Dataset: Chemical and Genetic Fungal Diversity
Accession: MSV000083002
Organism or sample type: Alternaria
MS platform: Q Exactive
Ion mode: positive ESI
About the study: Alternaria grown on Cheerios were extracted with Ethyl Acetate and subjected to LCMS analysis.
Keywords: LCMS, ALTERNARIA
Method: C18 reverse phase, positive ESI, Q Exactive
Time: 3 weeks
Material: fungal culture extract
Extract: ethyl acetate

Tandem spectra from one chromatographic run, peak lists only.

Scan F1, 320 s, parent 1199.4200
<mzs>526.189 540.168 554.183 555.190 556.193</mzs>
<intensities>6 4 28 100 16</intensities>

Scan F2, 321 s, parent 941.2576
<mzs>336.004 345.016 374.056 392.066 393.069 448.129 449.132</mzs>
<intensities>14 6 4 96 11 100 15</intensities>

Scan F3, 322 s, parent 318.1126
<mzs>236.058 254.070 272.081 273.084 277.087 290.091 295.096 318.114</mzs>
<intensities>4 13 100 6 6 27 27 5</intensities>

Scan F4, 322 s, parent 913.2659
<mzs>336.004 345.016 374.055 392.066 393.069 419.176 447.122 448.129 449.132 521.067 539.077 674.145 716.155 717.158</mzs>
<intensities>15 6 5 100 14 6 8 97 16 4 7 14 59 14</intensities>

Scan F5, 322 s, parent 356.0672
<mzs>212.972 215.141 226.951 230.982 235.988 240.967 253.998 255.001 258.977 272.009 295.025 295.209 328.072 329.074</mzs>
<intensities>13 10 22 6 14 22 90 6 4 56 9 10 100 9</intensities>

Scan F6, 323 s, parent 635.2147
<mzs>220.095 245.151 298.062 331.060 392.106 401.052 420.099 421.103 438.110 439.113 495.167 635.214</mzs>
<intensities>10 6 13 5 9 5 45 7 100 12 6 99</intensities>

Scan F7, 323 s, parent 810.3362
<mzs>276.080 294.091 307.014 335.008 352.112 363.075 391.071 392.070 393.070 398.117 416.128 432.097 448.129 449.132 473.186 478.139 613.232 614.235</mzs>
<intensities>9 8 35 23 8 10 72 35 9 24 37 11 19 8 26 8 100 26</intensities>

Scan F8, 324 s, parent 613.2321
<mzs>274.065 276.080 294.091 307.014 308.017 335.008 352.112 363.076 391.071 392.076 398.117 409.081 416.128 417.132 432.098 473.186 474.189 613.232</mzs>
<intensities>13 19 11 75 6 41 10 18 100 24 38 7 61 12 9 38 6 95</intensities>

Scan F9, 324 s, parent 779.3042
<mzs>336.004 345.016 374.056 392.066 393.069 448.129 449.132</mzs>
<intensities>14 6 5 100 12 95 13</intensities>

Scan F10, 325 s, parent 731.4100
<mzs>163.036 229.156 245.151 316.073 369.203 370.207 385.198 386.202 419.175</mzs>
<intensities>13 16 26 7 60 9 100 13 5</intensities>

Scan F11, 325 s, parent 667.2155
<mzs>163.024 336.004 345.016 392.066 393.069 448.129 449.132 667.215</mzs>
<intensities>15 14 5 98 10 100 13 12</intensities>

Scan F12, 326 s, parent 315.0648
<mzs>273.076 274.079 287.070 315.065</mzs>
<intensities>81 21 11 100</intensities>

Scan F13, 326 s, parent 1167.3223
<mzs>467.029 468.032 523.092 524.095</mzs>
<intensities>37 5 100 15</intensities>

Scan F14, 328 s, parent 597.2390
<mzs>187.148 270.042 307.013 308.016 334.074 335.008 359.117 363.076 391.071 392.077 400.133 409.082 432.097 457.191 555.036 561.216 579.227 597.238</mzs>
<intensities>6 6 69 5 4 40 4 19 100 26 4 7 21 7 5 10 18 52</intensities>

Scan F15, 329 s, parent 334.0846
<mzs>158.974 252.031 270.042 271.045 288.053 289.053 292.989 293.058 293.993 294.061 311.069 334.084</mzs>
<intensities>9 6 63 5 62 7 5 100 10 9 19 34</intensities>

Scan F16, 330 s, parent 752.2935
<mzs>336.004 392.066 393.069 448.129 449.132 554.184 555.191 556.194</mzs>
<intensities>6 40 5 32 6 20 100 20</intensities>

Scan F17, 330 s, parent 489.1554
<mzs>336.004 345.016 350.055 374.056 392.066 393.069 448.129 449.132</mzs>
<intensities>22 10 4 6 100 11 69 10</intensities>

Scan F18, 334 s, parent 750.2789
<mzs>336.004 345.016 374.055 392.066 393.069 448.129 449.132</mzs>
<intensities>14 6 4 96 11 100 14</intensities>

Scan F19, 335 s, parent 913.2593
<mzs>336.004 345.017 374.056 392.066 393.069 419.175 420.178 447.121 448.129 449.132 521.068 539.077 674.144 716.155 717.157</mzs>
<intensities>16 6 4 100 11 35 9 7 94 14 4 6 15 60 10</intensities>

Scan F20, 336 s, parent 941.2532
<mzs>325.141 336.004 345.016 374.056 392.066 393.069 448.129 449.132</mzs>
<intensities>5 15 5 4 95 12 100 16</intensities>

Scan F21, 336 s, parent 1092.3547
<mzs>336.003 345.016 392.066 393.069 448.128 449.131</mzs>
<intensities>14 6 85 8 100 11</intensities>

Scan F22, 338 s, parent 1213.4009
<mzs>336.004 349.060 376.047 392.066 405.086 448.128 466.167 482.165 496.180 497.185 510.157 524.173 525.180 526.184 565.199 569.170 570.173 1213.400</mzs>
<intensities>5 8 11 31 7 23 5 10 25 15 17 30 79 11 5 100 15 10</intensities>

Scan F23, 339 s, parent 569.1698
<mzs>244.998 270.042 288.053 319.154 349.060 376.047 405.087 482.165 496.180 497.185 510.157 524.173 525.181 526.186 528.192 529.194 565.199 569.168</mzs>
<intensities>6 13 12 8 11 17 8 10 35 17 18 39 100 32 47 6 7 55</intensities>

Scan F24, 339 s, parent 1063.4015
<mzs>392.066 419.175 420.178 448.129</mzs>
<intensities>19 100 10 20</intensities>

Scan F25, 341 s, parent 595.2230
<mzs>147.117 254.070 272.081 290.092 295.097 307.014 335.009 363.076 391.071 392.077 398.111 409.083 432.098 510.216 554.206 555.212 566.221 595.223</mzs>
<intensities>5 5 29 7 5 58 34 13 66 18 6 6 12 18 27 4 4 100</intensities>

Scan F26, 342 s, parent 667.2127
<mzs>163.024 336.004 345.017 392.066 393.069 448.129 449.132 667.214</mzs>
<intensities>13 14 5 92 10 100 14 11</intensities>

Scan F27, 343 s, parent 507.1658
<mzs>336.003 345.017 374.056 392.066 393.069 448.129 449.132</mzs>
<intensities>17 8 5 100 10 88 12</intensities>

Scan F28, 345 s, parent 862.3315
<mzs>119.086 311.045 336.004 345.016 374.056 392.066 393.069 448.129 449.132 531.155</mzs>
<intensities>10 22 14 5 4 100 11 97 13 4</intensities>

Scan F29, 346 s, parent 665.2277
<mzs>119.085 133.065 212.972 230.982 254.982 266.982 270.042 287.045 288.053 311.045 312.050 324.052 325.060 337.060 349.060 353.054 371.117 397.081</mzs>
<intensities>74 9 18 23 7 10 13 10 15 100 15 8 13 13 8 12 7 9</intensities>

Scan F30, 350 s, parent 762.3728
<mzs>184.073 257.047 275.058 336.004 345.016 374.056 392.066 393.069 424.141 448.129 449.132 454.152 455.155 547.259 565.269 566.272 716.155</mzs>
<intensities>6 4 19 15 5 4 100 15 12 87 15 36 5 9 25 5 4</intensities>
